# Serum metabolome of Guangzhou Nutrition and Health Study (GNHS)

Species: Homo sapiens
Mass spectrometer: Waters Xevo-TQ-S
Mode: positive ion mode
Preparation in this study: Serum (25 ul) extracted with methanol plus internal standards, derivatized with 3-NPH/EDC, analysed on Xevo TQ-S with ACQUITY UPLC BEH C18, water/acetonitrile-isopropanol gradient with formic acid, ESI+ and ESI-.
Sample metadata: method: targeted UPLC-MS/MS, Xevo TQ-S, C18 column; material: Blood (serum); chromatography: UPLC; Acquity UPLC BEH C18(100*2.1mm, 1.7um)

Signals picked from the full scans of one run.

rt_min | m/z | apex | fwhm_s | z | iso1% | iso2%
6.15 | 395.200 | 8.4e5 | 3 | - | - | -
6.22 | 297.100 | 4.6e3 | 2 | - | - | -
6.31 | 403.100 | 4.5e5 | 4 | - | - | -
6.40 | 395.200 | 6.0e3 | 2 | - | - | -
6.81 | 403.100 | 4.9e4 | 2 | - | - | -
6.84 | 395.200 | 2.5e3 | 2 | - | - | -
6.98 | 297.100 | 1.4e3 | 2 | - | - | -
